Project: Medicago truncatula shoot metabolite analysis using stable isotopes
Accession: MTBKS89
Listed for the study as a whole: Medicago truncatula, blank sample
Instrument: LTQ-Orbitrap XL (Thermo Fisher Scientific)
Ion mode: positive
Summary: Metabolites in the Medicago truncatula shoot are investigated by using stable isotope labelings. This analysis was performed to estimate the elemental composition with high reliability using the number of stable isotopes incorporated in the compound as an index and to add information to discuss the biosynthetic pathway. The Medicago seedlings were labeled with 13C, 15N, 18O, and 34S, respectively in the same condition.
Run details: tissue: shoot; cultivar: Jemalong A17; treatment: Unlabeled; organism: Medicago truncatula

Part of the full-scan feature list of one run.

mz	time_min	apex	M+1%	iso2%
489.193	14.28	1.7e5	-	-
313.088	14.28	1.3e5	14	-
267.082	14.28	1.2e5	15	-
160.555	14.31	6.1e5	11	-
237.087	14.31	2.6e5	12	-
322.035	14.31	1.4e5	-	-
361.133	14.31	1.4e5	-	-
250.078	14.31	1.3e5	-	-
133.061	14.38	5.6e5	-	-
364.123	14.38	4.0e5	14	-
261.156	14.38	1.7e5	19	-
180.088	14.38	1.5e5	-	-
458.160	14.41	4.0e5	20	-
190.071	14.41	1.3e5	-	-
201.124	14.41	1.1e5	-	-
153.041	14.49	4.9e5	7	-
438.143	14.49	4.6e5	-	-
305.121	14.49	3.6e5	-	-
100.112	14.49	2.8e5	-	-
300.166	14.49	2.3e5	16	-
298.150	14.49	9.9e4	-	-
269.088	14.52	6.2e5	10	-
300.108	14.52	4.9e5	15	-
158.081	14.52	2.9e5	-	-
383.131	14.52	2.8e5	-	-
372.129	14.52	2.3e5	-	-
320.134	14.52	2.2e5	14	-
291.070	14.52	2.1e5	-	-
342.116	14.52	1.7e5	-	-
138.055	14.52	1.4e5	8	-
360.133	14.52	1.3e5	-	-
314.146	14.52	1.0e5	13	-
217.155	14.56	2.5e5	-	-
211.072	14.56	1.5e5	-	-
325.113	14.63	1.7e5	14	-
347.095	14.63	1.6e5	-	-
267.144	14.63	1.4e5	-	-
307.103	14.63	1.0e5	-	-
133.061	14.67	5.5e5	-	-
261.091	14.67	5.0e5	12	-
